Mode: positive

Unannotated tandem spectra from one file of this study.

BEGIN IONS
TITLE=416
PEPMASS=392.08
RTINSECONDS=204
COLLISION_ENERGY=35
132.93 26
154.82 31
282.09 26
304.89 25
306.15 26
307.17 26
315.03 69
316.04 37
317.25 36
318.24 35
321.86 25
327.62 35
331.16 29
332.77 28
334.23 37
335.18 80
335.98 31
339.03 36
346.97 50
347.84 41
351.22 94
363.23 57
366.25 40
367.55 27
368.89 100
371.58 33
373.48 45
374.20 46
377.24 36
380.31 30
385.06 41
386.79 64
388.14 35
389.15 47
390.35 33
391.91 69
END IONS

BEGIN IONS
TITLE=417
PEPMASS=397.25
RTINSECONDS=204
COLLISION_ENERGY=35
168.94 39
182.86 71
196.84 63
271.08 62
279.80 29
283.63 27
303.40 45
309.41 30
310.36 41
313.28 20
321.32 26
322.47 20
324.25 19
326.94 52
331.33 29
333.39 78
335.15 21
336.09 22
337.43 70
338.29 19
339.13 30
350.76 36
352.94 47
354.11 68
355.09 96
356.07 61
359.66 23
368.23 31
369.08 60
376.88 26
379.28 100
382.23 22
385.35 29
386.98 24
394.72 22
397.06 70
END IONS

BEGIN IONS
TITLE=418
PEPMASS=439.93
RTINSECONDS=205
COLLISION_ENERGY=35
283.35 100
295.35 14
296.27 12
300.25 13
310.21 13
312.95 16
314.06 11
327.14 16
328.11 20
366.04 25
366.92 13
369.26 14
380.21 33
381.31 21
382.28 12
383.46 32
384.20 44
394.14 26
396.33 16
397.92 42
399.09 38
401.63 16
411.83 23
415.69 42
416.32 13
416.94 29
419.57 11
421.30 31
422.23 35
424.08 39
425.08 26
430.48 12
431.32 18
433.50 17
434.60 19
439.81 65
END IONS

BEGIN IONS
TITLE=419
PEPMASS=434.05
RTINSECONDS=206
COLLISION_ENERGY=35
148.94 12
176.84 36
194.86 17
233.05 37
247.09 26
296.90 90
310.78 13
313.31 48
314.30 30
326.53 20
344.13 11
352.29 12
353.52 11
361.75 12
362.63 12
370.12 19
371.18 20
372.23 17
374.12 12
375.21 21
388.23 65
388.95 100
390.16 14
392.09 15
393.28 55
410.15 19
410.86 30
414.03 18
415.35 90
416.25 94
417.36 19
419.27 15
421.60 11
424.69 14
431.80 14
434.17 30
END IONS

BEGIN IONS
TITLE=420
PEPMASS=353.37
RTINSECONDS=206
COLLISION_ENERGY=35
170.95 4
185.07 3
197.01 3
199.01 4
212.86 5
224.83 4
226.97 7
239.21 4
268.30 4
269.12 5
271.17 4
280.85 4
282.11 19
283.05 5
295.08 4
295.81 3
297.02 8
299.15 3
308.52 5
309.13 6
310.06 10
311.38 22
312.13 62
312.90 8
327.03 3
329.82 100
330.73 11
333.21 7
335.24 13
336.29 7
340.69 3
343.92 5
347.08 12
347.85 9
349.00 3
350.03 7
END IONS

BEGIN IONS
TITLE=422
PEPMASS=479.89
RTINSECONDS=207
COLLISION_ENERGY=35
256.28 28
310.06 21
327.69 11
333.16 10
334.21 10
335.28 63
336.16 12
351.20 18
352.25 37
352.95 100
354.08 35
405.18 10
406.08 28
407.09 18
415.32 10
422.19 17
424.19 44
434.35 11
435.36 16
436.26 12
438.29 41
439.31 38
441.92 11
452.50 11
454.28 11
455.26 28
455.87 54
456.85 37
461.34 28
462.30 48
463.36 9
471.30 9
472.48 12
473.43 10
474.34 18
479.90 39
END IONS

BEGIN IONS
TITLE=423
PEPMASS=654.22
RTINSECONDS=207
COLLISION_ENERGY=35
313.23 12
314.32 9
336.68 5
356.25 5
367.16 7
369.30 27
397.16 10
398.26 17
420.18 5
428.55 7
457.23 7
484.07 6
509.22 6
521.28 6
531.93 5
541.19 22
542.21 5
561.38 16
578.84 5
579.84 7
581.62 10
590.15 7
595.72 5
597.24 100
598.47 10
610.55 10
612.50 8
626.81 8
633.82 5
635.39 65
636.45 28
637.39 5
638.92 52
639.63 7
644.61 6
654.04 19
END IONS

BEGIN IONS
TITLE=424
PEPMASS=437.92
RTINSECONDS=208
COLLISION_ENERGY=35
260.07 20
274.05 27
283.37 22
310.18 39
313.13 16
316.06 15
322.26 15
325.05 13
327.19 31
328.03 12
353.99 28
360.97 15
366.46 15
368.19 13
378.13 12
379.00 12
382.46 15
392.29 16
394.25 23
395.02 30
396.30 69
397.27 100
409.09 15
410.15 20
413.63 51
414.27 37
414.88 88
419.17 49
420.27 86
421.34 22
422.25 38
423.12 45
427.98 15
432.08 22
432.78 17
438.16 46
END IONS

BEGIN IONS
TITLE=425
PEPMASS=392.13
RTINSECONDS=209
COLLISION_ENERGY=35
154.86 39
176.97 24
195.15 100
253.85 32
266.70 23
268.02 31
283.87 37
306.76 36
308.31 36
310.11 46
315.26 69
316.19 51
322.04 31
324.08 24
326.00 28
326.96 35
335.30 53
336.23 30
337.06 26
348.11 59
349.06 67
350.97 65
363.17 32
368.90 60
370.14 25
371.69 31
373.30 80
374.38 74
375.75 29
379.48 28
383.07 55
385.23 31
386.69 63
387.55 41
388.75 30
392.21 69
END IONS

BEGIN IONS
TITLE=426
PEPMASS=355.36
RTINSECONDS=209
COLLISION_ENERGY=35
235.17 3
249.19 3
251.26 3
263.18 4
267.06 38
269.01 9
277.34 7
279.23 4
284.89 100
285.96 3
295.13 3
296.23 2
299.19 5
301.20 30
303.29 4
310.13 3
311.27 14
313.34 5
314.15 21
318.84 4
327.02 60
331.30 4
331.92 6
337.26 5
339.07 5
END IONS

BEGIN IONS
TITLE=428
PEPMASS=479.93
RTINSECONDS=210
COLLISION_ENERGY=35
256.22 24
308.22 10
310.21 28
333.15 10
334.49 12
335.20 52
336.35 17
339.40 12
352.22 32
352.93 100
354.15 25
361.79 10
396.39 10
405.32 15
406.38 15
415.33 12
422.23 10
424.15 30
435.44 43
436.35 10
438.15 63
439.20 72
441.90 11
452.06 9
455.04 28
455.85 34
456.83 99
459.24 28
461.38 31
462.25 84
470.26 10
471.10 33
472.95 10
473.96 16
477.11 12
480.02 29
END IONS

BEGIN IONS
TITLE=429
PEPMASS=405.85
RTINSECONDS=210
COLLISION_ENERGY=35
218.83 15
239.26 14
276.02 13
301.14 16
312.19 43
313.16 42
314.28 19
327.01 18
328.49 22
332.08 13
335.75 31
341.52 22
342.52 13
350.28 21
359.96 15
361.31 20
362.01 20
363.66 13
364.94 50
366.65 13
377.04 19
378.20 36
379.51 47
380.93 29
382.11 17
383.01 52
385.08 30
387.31 69
388.23 48
388.95 40
394.02 45
396.69 67
399.05 19
400.64 36
401.27 13
405.48 100
END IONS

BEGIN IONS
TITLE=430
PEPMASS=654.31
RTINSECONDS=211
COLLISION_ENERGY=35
283.29 12
313.25 21
337.23 9
338.43 9
354.53 10
356.32 10
369.40 26
370.21 9
396.70 9
397.96 55
406.26 10
425.40 12
466.47 8
506.12 14
514.53 11
524.97 8
541.02 15
542.00 10
542.70 9
579.38 10
589.14 11
593.06 13
594.47 11
597.23 91
598.19 30
609.29 18
610.32 14
611.61 18
634.80 14
635.55 100
636.37 62
637.29 24
638.33 20
639.04 57
644.38 17
654.19 28
END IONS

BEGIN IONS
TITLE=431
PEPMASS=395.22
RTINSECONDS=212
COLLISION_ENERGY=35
194.88 16
240.87 17
282.49 15
309.26 18
311.03 16
323.15 40
324.12 22
324.91 25
332.89 19
334.06 14
335.22 100
336.95 39
338.11 17
339.12 30
340.76 14
349.86 19
351.12 35
352.64 77
354.32 37
367.07 26
368.10 18
368.97 22
370.92 17
372.07 19
377.06 69
379.90 54
381.06 22
382.84 32
383.85 22
384.83 23
385.84 16
386.73 22
389.17 26
390.95 22
392.31 44
393.20 16
END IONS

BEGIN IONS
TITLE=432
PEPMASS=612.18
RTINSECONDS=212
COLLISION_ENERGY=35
269.11 6
280.98 7
283.22 7
284.99 17
286.12 12
286.98 5
299.20 6
309.16 8
310.24 14
312.99 8
326.62 14
327.74 10
328.37 6
355.08 100
356.14 87
357.11 64
370.25 6
372.83 13
374.32 7
456.76 5
467.58 6
519.52 5
539.76 6
543.86 6
551.89 7
556.95 5
568.09 5
568.93 8
582.81 5
593.35 17
594.31 21
595.39 9
596.11 6
597.22 5
610.61 15
612.09 24
END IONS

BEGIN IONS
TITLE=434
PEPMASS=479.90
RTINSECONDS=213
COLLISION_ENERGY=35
240.94 11
256.39 14
334.21 12
335.25 42
336.05 12
352.23 15
352.94 100
353.99 25
393.79 9
398.91 12
402.81 10
404.27 9
406.27 16
407.41 13
408.54 11
415.97 10
420.34 11
421.99 17
423.05 16
424.11 29
432.91 12
435.39 12
436.34 10
438.00 76
439.25 19
451.62 10
455.11 23
455.92 33
457.05 19
461.46 29
462.25 47
465.83 11
469.66 14
471.01 14
477.22 17
479.63 54
END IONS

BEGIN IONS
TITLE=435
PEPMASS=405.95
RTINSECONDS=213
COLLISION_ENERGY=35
176.77 25
293.08 27
295.27 77
303.28 28
312.11 24
313.22 69
314.09 28
315.31 33
322.26 23
325.31 23
331.97 47
334.03 44
335.10 33
342.17 39
345.20 24
346.06 27
347.43 35
350.07 30
362.03 42
363.09 53
364.22 67
365.23 56
366.93 50
380.99 41
382.20 69
383.00 100
387.28 93
388.22 100
389.27 41
394.27 34
395.17 33
395.94 25
397.01 67
400.26 36
400.97 74
403.07 70
END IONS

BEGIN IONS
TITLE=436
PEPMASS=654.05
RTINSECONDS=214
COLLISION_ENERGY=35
313.17 30
336.33 10
341.21 9
352.28 11
368.37 8
369.29 37
370.12 16
371.33 8
378.62 8
391.17 10
397.30 32
398.32 65
415.37 13
435.37 7
448.31 7
466.26 12
541.37 30
561.58 16
579.25 9
581.32 10
582.51 14
593.82 12
594.64 9
597.16 91
598.41 12
609.86 8
633.48 10
635.29 100
636.23 60
637.25 10
638.13 14
639.13 27
642.39 18
643.84 7
644.89 11
654.26 22
END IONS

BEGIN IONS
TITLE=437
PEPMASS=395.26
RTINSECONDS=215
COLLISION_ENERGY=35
281.17 13
302.58 15
306.94 19
309.14 12
311.91 12
323.24 20
324.20 20
325.11 19
335.07 100
336.34 20
337.24 11
338.45 14
339.32 13
342.06 13
350.80 23
351.89 15
352.76 36
354.06 54
354.94 14
362.90 11
366.92 19
372.17 22
374.69 26
376.33 13
377.13 34
378.35 29
380.99 11
383.24 23
385.07 21
385.86 22
386.55 25
389.32 24
390.05 15
391.24 17
392.54 29
395.11 81
END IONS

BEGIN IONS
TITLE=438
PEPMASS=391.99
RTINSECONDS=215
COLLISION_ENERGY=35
154.93 23
195.03 82
222.07 20
223.07 32
277.99 20
279.04 23
283.27 30
286.18 25
307.28 23
308.32 22
315.20 69
317.95 30
319.07 40
322.25 29
327.85 27
333.55 27
335.23 58
336.10 31
337.78 23
345.86 27
347.39 37
349.15 33
350.11 56
351.23 37
363.20 49
368.07 58
369.02 27
373.29 100
374.23 54
376.37 20
380.38 30
381.80 30
383.51 43
386.34 45
389.28 44
392.15 41
END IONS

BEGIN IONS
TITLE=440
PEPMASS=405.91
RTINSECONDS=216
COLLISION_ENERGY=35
176.88 18
283.28 22
286.92 16
293.25 40
295.24 18
312.11 15
313.19 75
325.06 20
327.07 24
333.14 18
335.00 16
343.42 25
345.23 16
347.25 18
349.25 29
360.88 37
361.83 86
362.84 35
363.94 41
365.16 20
380.87 18
381.59 30
382.83 100
384.21 15
385.52 29
387.10 71
388.10 76
390.85 17
394.25 26
395.94 20
396.98 28
397.87 15
398.47 15
399.98 31
400.77 35
404.33 50
END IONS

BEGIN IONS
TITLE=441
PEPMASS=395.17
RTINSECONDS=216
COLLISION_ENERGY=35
281.12 15
282.13 13
306.87 11
310.29 12
312.65 11
322.71 15
324.80 13
334.49 20
335.22 70
336.58 26
338.36 17
339.11 21
342.12 14
350.29 26
351.23 24
352.04 38
353.03 44
354.18 33
354.88 13
366.69 21
367.46 13
371.03 18
371.99 23
376.46 16
377.26 37
378.80 18
379.99 21
380.97 14
383.10 25
384.91 11
387.61 18
389.39 15
390.59 15
391.91 22
393.20 22
395.07 100
END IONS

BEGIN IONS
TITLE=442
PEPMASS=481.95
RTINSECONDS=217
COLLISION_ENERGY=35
242.85 11
281.69 14
309.24 11
327.03 23
328.00 13
335.38 12
336.38 13
337.26 23
339.18 30
353.20 24
354.31 18
354.99 36
356.08 12
400.34 11
407.75 18
417.29 20
418.40 15
419.48 12
421.25 13
425.31 18
426.83 11
435.07 20
437.94 12
439.96 52
440.89 16
453.21 17
454.17 13
457.82 75
458.51 27
462.62 16
463.34 100
464.23 32
472.35 18
473.39 15
474.42 11
482.03 12
END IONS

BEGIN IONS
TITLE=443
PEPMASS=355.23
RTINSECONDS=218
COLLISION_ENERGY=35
220.06 2
223.03 2
235.10 4
237.04 3
249.07 4
251.15 3
263.14 4
265.18 3
267.01 29
269.07 10
277.19 6
279.14 4
280.89 3
284.89 100
294.86 7
299.05 3
301.10 43
303.07 5
309.24 4
310.19 3
311.28 22
313.25 6
314.04 12
318.73 5
327.01 74
331.78 10
337.19 5
339.13 4
349.32 4
END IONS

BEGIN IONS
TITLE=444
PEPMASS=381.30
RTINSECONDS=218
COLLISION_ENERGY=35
220.41 17
235.00 22
238.88 11
253.01 12
291.12 10
295.26 25
296.25 11
301.13 14
305.28 10
307.07 15
309.22 12
310.23 18
311.19 18
313.21 12
325.15 20
327.29 41
329.24 52
336.36 13
337.25 17
338.88 19
340.06 10
340.93 10
351.82 14
353.03 100
355.00 14
355.92 10
357.27 14
360.99 16
363.26 22
369.16 15
371.63 11
375.18 24
376.31 11
377.21 44
379.02 19
381.04 21
END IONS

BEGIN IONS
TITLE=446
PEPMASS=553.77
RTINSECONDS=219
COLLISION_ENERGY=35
255.04 10
297.21 11
310.16 21
311.23 20
313.06 13
328.88 8
336.63 12
339.13 8
391.23 10
424.83 11
443.35 14
477.23 8
481.64 10
489.15 28
491.05 8
493.44 30
495.11 15
497.16 15
506.95 11
509.36 20
510.41 9
512.13 33
526.35 12
529.57 14
534.69 12
535.35 100
536.17 19
537.72 11
538.36 10
542.61 10
544.14 17
544.87 17
546.72 8
551.06 8
552.12 9
553.69 59
END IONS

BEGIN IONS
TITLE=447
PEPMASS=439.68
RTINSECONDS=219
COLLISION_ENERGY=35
295.27 20
311.47 11
312.87 18
327.05 25
345.15 9
358.98 11
365.24 12
367.20 19
368.58 16
369.79 14
375.51 13
377.14 11
379.34 16
380.11 37
381.31 24
383.22 39
384.12 75
395.40 27
396.07 9
398.20 92
399.23 16
401.60 11
411.08 24
412.02 12
414.92 15
415.72 100
416.73 10
421.41 80
422.51 12
423.93 30
430.03 19
431.72 14
432.80 10
433.86 19
436.45 11
439.95 48
END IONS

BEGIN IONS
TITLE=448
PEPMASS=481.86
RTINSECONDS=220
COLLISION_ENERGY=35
298.46 6
308.67 6
310.42 7
311.29 8
326.82 17
335.25 10
336.28 7
337.22 9
339.05 12
352.94 7
353.95 19
354.89 15
355.97 6
365.17 7
398.90 6
417.13 11
420.55 13
421.31 18
422.88 7
437.14 8
438.08 7
438.82 9
440.17 100
441.08 6
443.47 7
453.87 9
455.37 6
456.97 24
457.89 99
463.14 67
464.31 14
472.56 8
473.47 9
474.84 11
475.55 6
479.78 5
END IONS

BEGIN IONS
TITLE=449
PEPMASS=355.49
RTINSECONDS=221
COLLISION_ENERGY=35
235.24 5
237.19 3
248.28 3
249.19 7
251.20 5
263.11 6
265.14 5
266.91 33
268.08 4
268.92 6
277.22 12
279.21 5
283.06 4
284.83 100
285.89 12
287.06 3
288.21 3
295.08 7
296.32 3
299.15 7
301.04 63
302.52 3
303.24 9
310.30 13
311.21 26
312.21 4
313.03 5
314.07 12
318.71 7
326.33 10
327.02 96
328.10 18
331.81 19
337.15 9
339.15 3
349.43 5
END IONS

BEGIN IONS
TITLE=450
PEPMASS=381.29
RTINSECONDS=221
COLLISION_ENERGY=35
220.22 5
221.03 4
223.06 4
235.06 17
235.97 4
237.09 4
238.07 6
248.06 4
249.08 11
253.01 7
262.16 4
263.13 8
276.19 5
277.23 5
290.47 5
291.14 8
305.07 5
310.22 9
311.23 8
312.24 4
313.19 10
314.10 4
316.17 4
318.26 5
325.09 9
327.13 36
329.11 37
337.01 4
337.98 4
340.06 4
346.80 5
352.25 17
352.91 100
363.04 7
375.05 5
377.17 7
END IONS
